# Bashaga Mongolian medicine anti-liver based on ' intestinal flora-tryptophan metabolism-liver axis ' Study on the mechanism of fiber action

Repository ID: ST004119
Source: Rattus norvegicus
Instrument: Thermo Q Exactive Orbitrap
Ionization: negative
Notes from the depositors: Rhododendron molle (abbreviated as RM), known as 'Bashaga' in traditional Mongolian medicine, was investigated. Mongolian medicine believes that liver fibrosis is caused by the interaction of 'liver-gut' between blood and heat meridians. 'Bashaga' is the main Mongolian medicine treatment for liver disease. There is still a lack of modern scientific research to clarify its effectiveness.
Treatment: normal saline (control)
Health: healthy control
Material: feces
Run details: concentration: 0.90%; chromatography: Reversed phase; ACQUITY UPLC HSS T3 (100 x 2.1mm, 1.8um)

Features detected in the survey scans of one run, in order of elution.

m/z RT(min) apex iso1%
309.2072 6.95 2.6e5 20
422.2679 6.95 1.4e5 30
475.3066 6.95 7.2e4 -
487.3431 6.95 6.7e4 -
464.2782 6.95 4.7e4 -
280.8687 6.95 4.3e4 -
553.3191 6.95 4.1e4 -
279.8610 6.95 4.1e4 -
158.9776 6.95 3.6e4 -
306.8684 6.95 3.1e4 -
363.2541 6.95 2.7e4 -
148.9417 6.95 2.3e4 -
571.7086 6.95 2.2e4 -
535.2737 6.99 3.4e5 35
124.8900 6.99 3.2e5 -
322.8508 6.99 6.5e4 -
557.2732 6.99 5.7e4 -
479.3744 6.99 3.6e4 -
296.8512 6.99 3.4e4 -
499.7806 6.99 2.8e4 -
316.8146 6.99 2.3e4 -
217.8602 6.99 1.7e4 -
415.2814 7.02 2.1e5 25
341.2332 7.02 7.3e4 -
123.0076 7.02 3.5e4 -
161.8747 7.02 2.6e4 -
640.4501 7.02 2.6e4 -
149.0233 7.02 2.2e4 -
159.8591 7.02 2.0e4 -
601.2470 7.06 3.4e5 32
239.9033 7.06 3.3e5 -
186.8968 7.06 3.3e5 -
457.3328 7.06 3.1e5 34
523.3044 7.06 2.8e5 44
392.2629 7.06 2.0e5 31
212.8841 7.06 1.5e5 -
501.3221 7.06 1.1e5 -
469.2952 7.06 8.8e4 35
424.7836 7.06 8.4e4 -
299.7301 7.06 6.7e4 -
